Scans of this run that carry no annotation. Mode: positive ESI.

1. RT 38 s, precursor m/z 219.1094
{"peakList": [[59.9902, 6], [69.9777, 4], [84.0323, 6], [86.0495, 60], [87.0529, 5], [90.0100, 5], [95.0033, 8], [98.9316, 100], [103.0122, 10], [107.0081, 4], [112.0712, 4], [116.9453, 84], [120.0411, 45], [124.0363, 13], [130.0262, 19], [132.0085, 19], [132.0645, 17], [134.9592, 39], [150.9362, 7], [151.9369, 6], [152.9720, 28], [158.0276, 23]]}

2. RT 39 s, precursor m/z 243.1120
{"peakList": [[70.0124, 7], [83.9963, 38], [84.0329, 14], [86.0486, 28], [98.9314, 25], [103.0115, 8], [109.9821, 16], [110.0283, 11], [113.0649, 24], [116.0294, 10], [116.9451, 12], [120.0411, 100], [121.0429, 13], [124.0012, 12], [134.9605, 9], [141.0675, 37], [151.0895, 15], [166.0540, 32], [182.9772, 11], [185.9654, 7], [197.0997, 17], [200.9930, 10]]}

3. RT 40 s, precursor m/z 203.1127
{"peakList": [[70.0135, 6], [84.0331, 4], [86.0109, 4], [86.0490, 100], [87.0492, 4], [98.9305, 15], [99.9361, 5], [100.9279, 4], [100.9688, 3], [116.9450, 4], [117.9489, 6], [120.0398, 8], [120.9683, 6], [132.0646, 43], [133.0707, 3], [134.9611, 6], [138.9876, 6], [140.9762, 3], [141.0641, 3], [160.9672, 4], [162.9875, 5], [181.0023, 8]]}

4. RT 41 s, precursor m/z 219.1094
{"peakList": [[84.0344, 5], [86.0487, 33], [91.0088, 4], [97.9792, 5], [98.9308, 100], [103.0104, 16], [104.9898, 3], [110.0288, 8], [116.9450, 68], [117.9498, 3], [120.0406, 84], [124.0359, 12], [130.0266, 8], [132.0076, 10], [132.0645, 13], [133.0686, 3], [134.9590, 41], [152.9736, 23], [158.0262, 6], [184.0676, 6], [202.0825, 4], [214.9996, 3]]}

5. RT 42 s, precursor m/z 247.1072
{"peakList": [[69.9769, 5], [70.0137, 12], [73.9727, 9], [86.0490, 100], [87.0518, 4], [87.9922, 13], [97.9793, 6], [104.0097, 4], [109.9822, 27], [113.0658, 32], [116.0301, 12], [120.0422, 5], [123.9996, 6], [125.0329, 4], [132.0651, 22], [139.0129, 4], [141.0665, 45], [142.0690, 8], [155.0848, 9], [156.0690, 8], [166.0539, 18], [201.0959, 8]]}

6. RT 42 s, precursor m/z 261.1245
{"peakList": [[83.0132, 2], [83.9966, 100], [84.0330, 3], [84.9805, 4], [84.9994, 4], [86.0489, 52], [98.9312, 24], [102.0108, 21], [110.0280, 3], [116.9452, 20], [128.0349, 2], [129.0276, 4], [132.0643, 30], [134.9605, 11], [141.0297, 4], [152.9745, 4], [156.1051, 3], [176.9725, 2], [194.9902, 2], [197.1018, 25], [198.1045, 4], [243.1123, 3]]}

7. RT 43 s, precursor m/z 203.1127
{"peakList": [[70.0145, 7], [83.9991, 7], [84.0320, 11], [86.0491, 100], [87.0521, 7], [98.9315, 26], [99.9355, 9], [102.9244, 12], [116.9462, 7], [118.0260, 7], [118.9822, 13], [120.9688, 8], [132.0641, 34], [134.9600, 11], [137.9930, 9], [138.9841, 7], [145.9435, 7], [152.9697, 7], [159.0546, 7], [160.9683, 12], [162.9877, 16], [180.9968, 18]]}

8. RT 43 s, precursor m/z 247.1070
{"peakList": [[60.9553, 6], [73.9732, 28], [84.0331, 8], [86.0490, 100], [87.0542, 7], [87.9924, 21], [97.9812, 9], [104.0085, 7], [109.9817, 22], [113.0663, 30], [116.0297, 32], [120.0390, 7], [124.0000, 9], [132.0657, 27], [138.0534, 6], [141.0660, 63], [142.0689, 8], [155.0846, 10], [156.0687, 13], [166.0545, 18], [183.0835, 6], [201.0981, 17]]}

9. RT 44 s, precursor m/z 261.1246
{"peakList": [[83.9964, 100], [84.0330, 5], [84.9807, 3], [85.0004, 6], [86.0491, 59], [87.0510, 3], [98.9308, 39], [102.0116, 30], [116.9455, 24], [128.0303, 2], [129.0272, 3], [132.0649, 43], [133.0686, 7], [134.9593, 20], [141.0303, 4], [152.0728, 3], [152.9735, 6], [156.1042, 5], [194.9886, 2], [197.1008, 32], [214.1183, 2], [243.1114, 4]]}

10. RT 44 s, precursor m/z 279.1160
{"peakList": [[70.0127, 4], [72.0294, 2], [84.0336, 3], [91.0081, 22], [98.9310, 17], [103.0101, 4], [107.0060, 3], [116.0296, 18], [116.9458, 9], [119.0097, 20], [120.0408, 20], [121.0428, 2], [129.0647, 2], [132.0284, 4], [134.9593, 5], [136.0389, 100], [137.0423, 9], [152.9733, 5], [172.0447, 4], [175.0561, 8], [182.0320, 4], [200.0440, 7]]}

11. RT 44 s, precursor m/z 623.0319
{"peakList": [[289.9251, 6], [331.9392, 8], [351.9478, 6], [393.9598, 16], [413.9670, 11], [415.9638, 10], [455.9794, 13], [457.9778, 6], [475.9879, 18], [477.9834, 31], [540.0029, 79], [541.0062, 9], [558.0148, 27], [559.0184, 4], [623.0317, 100]]}

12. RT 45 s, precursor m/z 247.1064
{"peakList": [[69.9775, 12], [70.0127, 13], [73.9736, 20], [84.0325, 8], [86.0490, 100], [87.9929, 13], [98.9311, 10], [104.0099, 12], [109.9827, 11], [110.0303, 14], [113.0648, 32], [116.0296, 32], [130.0486, 7], [132.0646, 24], [141.0665, 30], [150.9328, 7], [155.0835, 8], [156.0675, 16], [166.0557, 12], [183.0844, 7], [199.0827, 7], [201.0980, 24]]}

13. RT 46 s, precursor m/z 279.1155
{"peakList": [[70.0144, 5], [91.0081, 19], [98.9313, 14], [103.0114, 3], [107.0064, 3], [116.0299, 20], [116.9456, 10], [119.0089, 20], [120.0407, 20], [121.0433, 2], [132.0284, 3], [134.9607, 5], [136.0389, 100], [137.0436, 4], [147.0084, 3], [152.9737, 4], [172.0442, 3], [175.0561, 7], [176.9775, 2], [182.0308, 3], [194.9905, 2], [200.0431, 7]]}

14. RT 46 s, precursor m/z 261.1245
{"peakList": [[83.9964, 100], [84.0331, 4], [84.9983, 3], [86.0493, 63], [87.0530, 6], [98.9307, 74], [102.0114, 24], [110.0271, 5], [114.0497, 4], [116.9460, 37], [120.0399, 8], [132.0647, 47], [134.9596, 32], [140.0350, 7], [141.0311, 5], [152.0744, 4], [152.9738, 15], [176.9753, 5], [194.9903, 5], [197.1025, 22], [214.1188, 3], [243.1147, 4]]}

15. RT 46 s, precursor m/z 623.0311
{"peakList": [[289.9247, 4], [331.9401, 6], [333.9339, 4], [351.9473, 6], [393.9611, 14], [413.9686, 8], [415.9639, 11], [455.9807, 15], [457.9761, 4], [475.9899, 15], [477.9837, 30], [540.0033, 76], [541.0049, 9], [558.0135, 27], [623.0314, 100]]}

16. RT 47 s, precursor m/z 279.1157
{"peakList": [[70.0137, 7], [91.0081, 25], [98.9306, 14], [103.0111, 4], [110.0288, 2], [116.0299, 25], [116.9460, 9], [118.0246, 3], [119.0095, 24], [120.0408, 20], [129.0655, 2], [131.0103, 2], [132.0277, 3], [134.9601, 6], [136.0388, 100], [137.0432, 5], [152.9724, 3], [172.0466, 4], [175.0561, 8], [182.0292, 3], [200.0437, 9], [221.0677, 2]]}

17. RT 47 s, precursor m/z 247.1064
{"peakList": [[70.0142, 27], [73.9743, 13], [84.0329, 11], [86.0491, 100], [87.9940, 13], [91.0085, 8], [98.9314, 10], [104.0081, 15], [109.9818, 13], [110.0289, 11], [113.0646, 17], [116.0298, 50], [116.9447, 6], [120.0389, 9], [132.0660, 16], [132.9224, 8], [138.0562, 7], [139.0152, 7], [141.0676, 22], [150.9354, 7], [155.0852, 18], [201.0960, 19]]}

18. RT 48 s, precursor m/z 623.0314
{"peakList": [[289.9262, 5], [331.9380, 8], [351.9473, 5], [393.9599, 12], [413.9682, 10], [415.9644, 11], [455.9811, 12], [475.9881, 20], [477.9839, 30], [540.0031, 81], [541.0062, 10], [558.0135, 29], [623.0318, 100]]}

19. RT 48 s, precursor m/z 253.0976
{"peakList": [[70.0127, 3], [83.9958, 4], [84.0323, 5], [98.9307, 9], [103.0106, 7], [110.0295, 5], [116.9451, 8], [120.0411, 100], [121.0453, 13], [129.0620, 5], [131.0140, 3], [132.9190, 9], [134.9597, 4], [139.0500, 3], [146.0235, 3], [150.9352, 13], [152.9737, 2], [162.0583, 2], [166.0541, 10], [167.0592, 3], [173.9539, 3], [194.9751, 3]]}

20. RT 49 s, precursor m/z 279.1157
{"peakList": [[70.0138, 6], [91.0081, 25], [98.9311, 24], [103.0102, 6], [107.0055, 3], [116.0299, 27], [116.9456, 14], [118.0247, 3], [119.0089, 22], [120.0404, 20], [121.0440, 2], [132.0283, 3], [134.9585, 6], [136.0388, 100], [137.0426, 7], [152.9740, 4], [157.0325, 2], [172.0455, 6], [175.0559, 10], [182.0305, 5], [194.9907, 4], [200.0437, 13]]}

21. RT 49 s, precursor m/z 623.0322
{"peakList": [[289.9262, 5], [331.9392, 8], [351.9465, 7], [373.9535, 4], [393.9614, 16], [413.9686, 10], [415.9641, 11], [455.9818, 13], [457.9767, 4], [475.9870, 16], [477.9835, 33], [478.9818, 5], [540.0030, 82], [541.0048, 9], [558.0142, 29], [623.0321, 100]]}

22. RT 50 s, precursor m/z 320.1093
{"peakList": [[84.0339, 3], [86.0495, 4], [102.0120, 2], [115.0136, 3], [120.0421, 3], [129.0646, 2], [130.0267, 14], [131.0293, 2], [132.0434, 43], [133.0474, 3], [142.0292, 7], [143.0321, 2], [144.0459, 36], [145.0468, 4], [159.0588, 100], [160.0618, 8], [170.0287, 20], [171.0304, 2], [201.0960, 5], [247.1055, 2], [261.0654, 3], [303.0815, 6]]}

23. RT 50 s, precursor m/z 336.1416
{"peakList": [[83.9965, 5], [84.0327, 4], [86.0129, 36], [86.0490, 3], [102.0134, 3], [103.0115, 4], [112.0442, 3], [120.0411, 69], [121.0447, 6], [129.0628, 8], [130.0125, 3], [132.0633, 5], [136.0397, 5], [149.0247, 3], [150.0287, 3], [157.0270, 3], [171.0449, 5], [173.0630, 3], [189.0590, 100], [190.0625, 6], [233.1048, 4], [258.1380, 3]]}

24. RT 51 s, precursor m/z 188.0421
{"peakList": [[91.0072, 23], [103.0102, 3], [115.0130, 47], [116.0192, 10], [117.0182, 20], [118.0250, 100], [119.0285, 5], [127.0150, 2], [132.0435, 2], [134.0198, 2], [138.9843, 4], [141.0199, 2], [142.0292, 28], [143.0372, 88], [144.0443, 38], [145.0489, 4], [146.0242, 42], [147.0291, 5], [155.0272, 5], [170.0289, 12], [180.9978, 2], [188.0430, 2]]}

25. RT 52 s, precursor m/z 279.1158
{"peakList": [[70.0131, 8], [91.0075, 24], [98.9309, 50], [110.0299, 5], [116.0299, 20], [116.9454, 23], [118.0239, 6], [119.0088, 25], [120.0413, 23], [132.0293, 4], [134.9607, 18], [136.0387, 100], [137.0434, 5], [146.0247, 7], [152.9738, 5], [158.9620, 4], [175.0572, 9], [176.9756, 5], [182.0291, 4], [188.0420, 8], [194.9848, 6], [200.0438, 10]]}

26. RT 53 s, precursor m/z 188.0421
{"peakList": [[88.9922, 2], [91.0075, 28], [103.0103, 2], [115.0130, 47], [116.0190, 9], [117.0174, 21], [118.0248, 100], [119.0282, 7], [120.9678, 2], [127.0157, 2], [128.0135, 2], [138.9798, 2], [142.0296, 36], [143.0372, 91], [144.0086, 2], [144.0448, 28], [145.0485, 3], [146.0248, 34], [147.0265, 3], [155.0275, 3], [170.0294, 10], [188.0413, 2]]}

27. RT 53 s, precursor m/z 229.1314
{"peakList": [[67.9954, 1], [69.0176, 4], [70.0133, 100], [71.0165, 4], [72.0295, 25], [83.9962, 14], [84.0346, 2], [86.0492, 30], [96.0371, 2], [98.9313, 1], [104.9875, 2], [116.0309, 7], [118.0463, 2], [132.0651, 3], [134.9613, 1], [138.0560, 1], [150.9342, 1], [152.9754, 1], [181.0674, 2], [182.9728, 1], [183.0818, 7], [229.1330, 7]]}

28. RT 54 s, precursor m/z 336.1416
{"peakList": [[83.9965, 7], [86.0123, 31], [86.0486, 6], [102.0119, 4], [103.0126, 5], [110.0291, 4], [114.0151, 3], [115.0455, 3], [120.0408, 60], [121.0441, 5], [129.0636, 5], [130.0490, 5], [132.0416, 4], [144.0438, 4], [149.0316, 2], [150.0276, 4], [159.0596, 10], [160.0613, 3], [173.0618, 3], [189.0588, 100], [190.0599, 5], [258.1357, 3]]}

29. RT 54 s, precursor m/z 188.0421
{"peakList": [[91.0083, 22], [98.9296, 2], [103.0087, 1], [115.0137, 40], [116.0191, 11], [117.0180, 15], [118.0246, 100], [119.0281, 5], [127.0171, 2], [128.0114, 2], [132.0446, 2], [140.0153, 1], [142.0290, 29], [143.0370, 81], [144.0444, 28], [145.0474, 2], [146.0255, 31], [147.0280, 4], [155.0266, 4], [160.0406, 2], [170.0295, 10], [188.0394, 2]]}

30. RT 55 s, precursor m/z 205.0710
{"peakList": [[91.0081, 8], [115.0131, 19], [116.0182, 3], [117.0183, 14], [118.0247, 100], [119.0283, 6], [130.0269, 18], [131.0332, 3], [132.0432, 31], [133.0458, 2], [142.0293, 22], [143.0372, 46], [144.0451, 42], [145.0488, 5], [146.0251, 84], [147.0286, 6], [155.0264, 4], [159.0588, 14], [160.0441, 3], [170.0289, 16], [188.0417, 14], [189.0465, 2]]}

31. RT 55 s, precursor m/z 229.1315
{"peakList": [[69.0199, 3], [70.0135, 100], [71.0169, 9], [72.0297, 56], [73.0337, 3], [83.9962, 27], [84.0313, 3], [86.0491, 52], [87.0522, 2], [110.0301, 2], [113.0654, 2], [116.0294, 12], [118.0471, 4], [119.0197, 2], [132.0631, 8], [134.9598, 2], [138.0543, 4], [141.0681, 3], [183.0829, 3], [183.1242, 3], [184.0878, 2], [229.1302, 5]]}

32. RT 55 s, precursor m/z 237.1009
{"peakList": [[84.0331, 1], [91.0088, 2], [93.0242, 2], [98.9309, 16], [103.0112, 9], [104.0158, 2], [107.0074, 2], [108.0103, 1], [116.9450, 9], [120.0411, 100], [121.0434, 9], [131.0104, 4], [132.9206, 4], [134.9603, 6], [150.9338, 9], [152.9726, 4], [154.9139, 1], [166.0551, 12], [168.9504, 2], [176.9527, 2], [194.9720, 4], [212.9835, 1]]}

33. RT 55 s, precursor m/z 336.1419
{"peakList": [[83.9968, 8], [86.0128, 36], [86.0481, 4], [102.0101, 6], [110.0289, 6], [120.0413, 67], [121.0440, 10], [129.0647, 4], [130.0276, 11], [132.0426, 17], [136.0391, 4], [142.0295, 4], [144.0449, 20], [145.0486, 3], [159.0590, 52], [160.0622, 7], [170.0290, 15], [189.0583, 100], [190.0624, 6], [250.9793, 8], [286.1335, 4], [292.9666, 4]]}

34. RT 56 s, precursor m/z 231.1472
{"peakList": [[69.0177, 7], [70.0134, 83], [71.0157, 4], [72.0300, 63], [73.0329, 2], [83.9964, 22], [86.0490, 100], [87.0521, 2], [109.0331, 1], [110.0303, 2], [111.0523, 2], [116.0297, 11], [116.9448, 1], [118.0445, 4], [132.0633, 6], [132.9222, 4], [138.0549, 1], [148.9403, 2], [150.9367, 5], [166.9474, 1], [183.0839, 4], [229.1350, 2]]}

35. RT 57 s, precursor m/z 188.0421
{"peakList": [[91.0076, 22], [103.0102, 3], [115.0130, 36], [116.0200, 7], [117.0170, 17], [118.0251, 100], [119.0267, 7], [120.9677, 3], [127.0161, 3], [130.0267, 5], [132.0430, 2], [138.9815, 4], [140.0139, 2], [142.0297, 31], [143.0371, 86], [144.0449, 36], [145.0274, 4], [146.0255, 31], [147.0294, 6], [155.0265, 4], [170.0276, 9], [180.9994, 2]]}

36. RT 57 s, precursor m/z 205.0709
{"peakList": [[91.0081, 6], [115.0133, 21], [116.0181, 5], [117.0182, 16], [118.0246, 100], [119.0282, 8], [130.0269, 21], [131.0321, 2], [132.0438, 31], [133.0485, 3], [142.0290, 25], [143.0371, 47], [144.0446, 50], [145.0474, 4], [146.0251, 92], [147.0297, 8], [155.0275, 4], [159.0593, 18], [160.0443, 4], [162.9883, 3], [170.0287, 19], [188.0416, 14]]}

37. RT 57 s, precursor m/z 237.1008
{"peakList": [[98.9308, 30], [103.0110, 6], [107.0076, 2], [116.9462, 14], [118.9025, 1], [120.0410, 100], [121.0447, 9], [131.0117, 3], [132.9221, 8], [134.9210, 1], [134.9609, 12], [139.9672, 1], [146.0239, 3], [150.9344, 16], [152.9725, 8], [166.0538, 16], [168.9463, 1], [176.9612, 3], [192.0147, 2], [194.9724, 4], [211.0019, 1], [212.9816, 1]]}

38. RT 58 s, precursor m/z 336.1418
{"peakList": [[83.9957, 7], [86.0125, 32], [98.9305, 3], [110.0291, 4], [120.0413, 56], [121.0435, 6], [129.0627, 3], [130.0271, 10], [132.0431, 21], [136.0406, 3], [142.0295, 5], [144.0450, 14], [145.0487, 6], [159.0584, 57], [160.0626, 9], [170.0289, 11], [171.0338, 3], [189.0587, 100], [190.0613, 8], [234.0425, 3], [250.9794, 5], [292.9667, 4]]}

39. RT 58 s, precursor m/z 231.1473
{"peakList": [[69.0176, 3], [70.0138, 56], [71.0161, 3], [72.0294, 45], [73.0339, 2], [83.9963, 21], [86.0490, 100], [87.0526, 5], [98.0160, 2], [110.0300, 2], [116.0303, 9], [116.9466, 2], [118.0472, 4], [132.0611, 3], [132.9199, 4], [138.0558, 2], [142.9185, 2], [148.9393, 3], [150.9344, 5], [168.9317, 1], [183.0860, 1], [229.1304, 2]]}

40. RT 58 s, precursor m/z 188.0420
{"peakList": [[89.9994, 5], [91.0097, 15], [92.0116, 3], [115.0131, 30], [116.0184, 11], [117.0185, 17], [118.0247, 100], [119.0283, 11], [120.9688, 8], [128.0079, 3], [130.0267, 7], [138.9826, 12], [140.0116, 4], [140.9758, 4], [141.0255, 3], [142.0303, 24], [143.0370, 84], [144.0441, 16], [146.0257, 41], [155.0246, 9], [162.9818, 4], [170.0267, 11]]}

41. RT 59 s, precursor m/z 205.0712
{"peakList": [[91.0089, 6], [115.0133, 23], [117.0184, 15], [118.0248, 100], [119.0287, 6], [130.0265, 21], [132.0433, 28], [138.9823, 3], [142.0290, 19], [143.0368, 44], [144.0098, 3], [144.0455, 41], [145.0490, 4], [145.9453, 2], [146.0249, 89], [147.0282, 8], [155.0252, 2], [159.0586, 17], [162.9858, 3], [170.0289, 15], [181.0010, 2], [188.0422, 11]]}

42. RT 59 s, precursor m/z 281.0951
{"peakList": [[91.0091, 5], [98.9312, 29], [103.0103, 8], [107.0053, 4], [116.0309, 3], [116.9455, 14], [120.0407, 100], [121.0449, 7], [134.9586, 13], [136.0393, 8], [144.0451, 6], [146.0244, 11], [152.9730, 8], [166.0550, 12], [172.0455, 4], [175.0571, 4], [176.9775, 5], [188.0425, 15], [192.9904, 4], [194.9893, 5], [200.0437, 4], [211.0015, 8]]}

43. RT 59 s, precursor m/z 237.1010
{"peakList": [[78.9729, 3], [98.9310, 44], [99.9341, 3], [103.0108, 7], [107.0060, 5], [114.0490, 6], [116.0335, 3], [116.9463, 29], [118.0449, 5], [120.0406, 100], [121.0431, 6], [131.0143, 4], [132.9202, 12], [134.9594, 22], [146.0311, 3], [150.9350, 24], [152.9745, 6], [166.0545, 5], [168.9467, 6], [176.9566, 3], [194.9728, 8], [212.9835, 4]]}

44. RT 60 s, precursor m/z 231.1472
{"peakList": [[69.0180, 3], [70.0132, 50], [71.0159, 2], [72.0302, 40], [73.0333, 3], [83.9970, 21], [86.0489, 100], [87.0509, 4], [98.9285, 2], [100.0326, 2], [105.0268, 2], [114.0509, 2], [116.0301, 11], [117.0312, 3], [118.0457, 6], [132.0650, 4], [132.9216, 3], [138.0549, 3], [150.9341, 6], [183.0849, 3], [191.0498, 2], [229.1295, 3]]}

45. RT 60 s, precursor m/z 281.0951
{"peakList": [[73.9719, 3], [84.0334, 3], [91.0069, 4], [98.9310, 20], [103.0103, 9], [116.9446, 16], [118.0263, 5], [120.0408, 100], [121.0424, 6], [131.0109, 4], [134.9605, 11], [136.0394, 9], [144.0455, 4], [146.0240, 15], [152.9730, 5], [166.0539, 16], [172.0455, 4], [175.0553, 5], [188.0423, 12], [192.9923, 3], [200.0447, 4], [211.0027, 7]]}

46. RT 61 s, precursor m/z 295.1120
{"peakList": [[83.9964, 24], [84.0335, 3], [86.0488, 6], [98.9305, 4], [102.0109, 9], [103.0103, 3], [116.9451, 3], [119.0099, 4], [120.0408, 100], [121.0446, 8], [123.0044, 4], [131.0100, 3], [132.9210, 3], [136.0387, 20], [150.9342, 4], [165.0234, 8], [166.0549, 25], [176.9597, 3], [186.0618, 3], [212.9862, 3], [231.0905, 6], [247.0834, 2]]}

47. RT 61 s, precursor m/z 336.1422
{"peakList": [[83.9960, 15], [84.0319, 6], [86.0126, 24], [86.0487, 7], [98.9312, 6], [103.0126, 6], [120.0411, 78], [121.0423, 6], [129.0630, 7], [130.0276, 38], [132.0429, 44], [136.0411, 6], [142.0286, 10], [144.0448, 44], [159.0590, 100], [160.0620, 14], [166.0554, 7], [170.0287, 29], [175.0543, 6], [189.0590, 89], [190.0618, 8], [234.0444, 8]]}

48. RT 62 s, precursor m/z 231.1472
{"peakList": [[69.0163, 5], [70.0132, 43], [72.0294, 33], [73.0341, 4], [83.9967, 25], [86.0488, 100], [90.9021, 2], [98.9296, 4], [104.9917, 2], [116.0296, 28], [116.9441, 2], [118.0462, 3], [132.9211, 3], [139.0520, 2], [148.9392, 2], [150.9342, 7], [159.9919, 2], [160.9591, 2], [168.9451, 2], [181.0659, 3], [183.0809, 6], [229.1332, 2]]}

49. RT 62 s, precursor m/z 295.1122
{"peakList": [[83.9966, 27], [86.0488, 11], [98.9306, 3], [102.0115, 11], [103.0102, 8], [110.0297, 3], [116.9452, 6], [119.0089, 5], [120.0408, 100], [121.0441, 9], [123.0033, 4], [131.0118, 4], [132.9202, 5], [136.0388, 24], [137.0411, 4], [147.0114, 3], [150.9351, 7], [165.0217, 12], [166.0548, 29], [182.0519, 3], [194.9740, 6], [231.0900, 6]]}

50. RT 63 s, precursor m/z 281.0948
{"peakList": [[73.9728, 3], [91.0076, 5], [98.9312, 38], [103.0115, 6], [107.0053, 4], [116.9447, 22], [118.0251, 4], [120.0412, 100], [121.0438, 8], [131.0113, 5], [134.9585, 14], [136.0397, 6], [143.0381, 3], [144.0451, 4], [146.0248, 17], [146.0610, 4], [152.9735, 7], [166.0554, 9], [175.0603, 4], [188.0410, 19], [194.9927, 7], [211.0000, 3]]}

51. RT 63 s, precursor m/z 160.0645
{"peakList": [[71.9021, 10], [72.0300, 76], [73.0339, 5], [98.9309, 100], [116.9452, 56], [117.0175, 9], [118.0462, 5], [118.9781, 7], [119.0201, 5], [130.0282, 9], [134.9598, 53], [152.9740, 27]]}

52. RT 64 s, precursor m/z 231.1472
{"peakList": [[69.0180, 2], [70.0134, 23], [70.9072, 2], [71.0162, 2], [72.0298, 28], [83.9973, 18], [86.0491, 100], [87.0511, 2], [90.9032, 2], [110.0321, 4], [116.0303, 36], [117.0310, 3], [118.0467, 6], [125.0308, 2], [130.9258, 5], [132.0633, 3], [132.9202, 10], [148.9374, 4], [150.9353, 9], [155.0831, 3], [168.9482, 2], [183.0829, 7]]}

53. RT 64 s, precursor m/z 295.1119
{"peakList": [[83.9964, 31], [86.0483, 13], [95.0051, 4], [98.9314, 6], [102.0116, 8], [116.9452, 4], [119.0089, 4], [120.0406, 100], [121.0440, 9], [123.0047, 4], [131.0125, 4], [132.9201, 3], [136.0389, 35], [137.0418, 4], [150.9345, 5], [165.0239, 12], [166.0547, 22], [167.0566, 3], [182.0510, 5], [186.0632, 5], [194.9718, 5], [231.0896, 6]]}

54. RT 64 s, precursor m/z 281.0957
{"peakList": [[91.0076, 5], [98.9314, 42], [103.0109, 9], [116.9448, 21], [120.0411, 100], [121.0450, 4], [131.0123, 5], [132.0266, 9], [134.9596, 24], [136.0381, 8], [144.0464, 7], [146.0246, 14], [146.0609, 5], [152.9738, 9], [166.0543, 15], [176.9762, 7], [188.0426, 11], [189.0733, 4], [192.9892, 5], [194.9876, 5], [200.0451, 4], [210.9984, 6]]}

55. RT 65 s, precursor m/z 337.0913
{"peakList": [[83.9938, 6], [86.0119, 21], [98.9293, 8], [102.0098, 8], [103.0104, 7], [116.9428, 8], [120.0407, 100], [121.0452, 14], [129.0641, 11], [130.0277, 13], [136.0397, 7], [144.0459, 7], [159.0578, 9], [160.0594, 9], [162.0566, 9], [166.0553, 12], [189.0607, 48], [190.0656, 11], [208.9664, 7], [216.0290, 8], [274.9543, 9], [337.0939, 9]]}

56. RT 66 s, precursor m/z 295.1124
{"peakList": [[83.9961, 29], [86.0488, 23], [98.9310, 9], [102.0113, 9], [110.0286, 4], [119.0080, 9], [120.0409, 100], [121.0438, 8], [123.0039, 10], [136.0388, 50], [137.0430, 5], [147.0086, 8], [150.9323, 7], [165.0249, 12], [166.0542, 28], [167.0576, 5], [176.9610, 6], [182.0513, 5], [194.9728, 7], [212.9868, 6], [231.0891, 7], [247.0865, 5]]}

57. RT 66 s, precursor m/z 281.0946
{"peakList": [[87.9932, 2], [98.9307, 44], [103.0110, 8], [116.9453, 34], [120.0408, 100], [121.0443, 12], [130.0282, 3], [134.9609, 17], [136.0383, 9], [146.0248, 4], [146.0625, 6], [148.9888, 4], [152.9742, 8], [158.9735, 3], [166.0552, 9], [175.0574, 3], [176.9744, 4], [188.0415, 5], [192.9890, 3], [194.9890, 9], [200.0430, 5], [211.0035, 4]]}

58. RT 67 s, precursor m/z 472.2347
{"peakList": [[70.0131, 10], [72.0281, 8], [86.0130, 8], [86.0486, 32], [127.0484, 34], [128.0314, 7], [129.0630, 15], [155.0481, 39], [173.0958, 8], [182.0524, 9], [183.0839, 22], [185.1372, 10], [187.0794, 100], [188.0822, 10], [189.0589, 58], [201.0959, 45], [211.0816, 21], [227.0763, 14], [244.1084, 64], [245.1084, 19], [263.0656, 11], [428.2528, 7]]}

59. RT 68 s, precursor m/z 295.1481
{"peakList": [[83.9958, 25], [86.0491, 22], [91.0070, 6], [98.9301, 13], [102.0115, 10], [107.0074, 9], [116.9441, 11], [119.0086, 22], [120.0406, 94], [123.0052, 21], [132.9208, 12], [134.9609, 8], [136.0382, 100], [137.0426, 7], [147.0089, 11], [149.0266, 7], [150.9340, 13], [165.0225, 41], [166.0549, 24], [182.0523, 14], [194.9744, 9], [212.9866, 8]]}

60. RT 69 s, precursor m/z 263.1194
{"peakList": [[70.0134, 100], [83.9961, 26], [86.0486, 19], [98.9316, 10], [102.0115, 5], [110.0313, 5], [116.9450, 11], [120.0410, 7], [130.0284, 5], [132.0422, 11], [134.9565, 10], [142.0305, 4], [144.0454, 21], [152.9709, 4], [159.0572, 20], [162.9834, 5], [167.0513, 9], [170.0299, 13], [180.9997, 10], [197.1024, 6], [198.0861, 4], [263.1199, 6]]}

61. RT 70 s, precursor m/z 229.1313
{"peakList": [[70.0133, 39], [71.0174, 4], [72.0305, 15], [83.9965, 7], [86.0496, 77], [94.0190, 3], [111.0474, 3], [115.9663, 3], [116.0303, 100], [117.0318, 5], [132.0453, 3], [139.0493, 3], [149.0243, 3], [150.9400, 3], [153.0194, 3], [183.0858, 5]]}

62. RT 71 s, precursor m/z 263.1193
{"peakList": [[70.0134, 100], [83.9967, 14], [86.0485, 12], [98.9314, 6], [102.0104, 3], [116.9443, 5], [120.0411, 13], [121.0475, 3], [130.0266, 7], [132.0431, 14], [132.0658, 2], [134.9600, 3], [142.0287, 7], [144.0454, 18], [159.0580, 26], [160.0629, 3], [162.9860, 4], [170.0267, 9], [180.9964, 4], [185.9633, 3], [200.9523, 3], [263.1183, 6]]}

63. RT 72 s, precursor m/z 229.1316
{"peakList": [[70.0135, 35], [72.0308, 7], [86.0490, 68], [87.0522, 3], [98.9309, 3], [104.9888, 3], [116.0300, 100], [116.9470, 2], [117.0341, 3], [138.0555, 2], [139.0537, 3], [158.9897, 3], [181.0648, 4], [183.0505, 4], [183.0828, 3]]}

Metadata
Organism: Paenibacillus peoriae
Acquired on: impact HD
Study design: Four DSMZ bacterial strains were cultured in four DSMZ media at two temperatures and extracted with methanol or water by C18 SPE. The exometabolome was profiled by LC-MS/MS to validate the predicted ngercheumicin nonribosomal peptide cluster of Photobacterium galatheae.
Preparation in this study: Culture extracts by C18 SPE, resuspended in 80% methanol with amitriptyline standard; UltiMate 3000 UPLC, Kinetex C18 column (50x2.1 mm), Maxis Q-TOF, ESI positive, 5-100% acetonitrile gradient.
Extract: water
Medium: DSMZ medium 830
Setting: growth temperature 30 C
Strain: DSM 8320
Dataset: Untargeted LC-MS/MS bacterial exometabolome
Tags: Natural products
Repository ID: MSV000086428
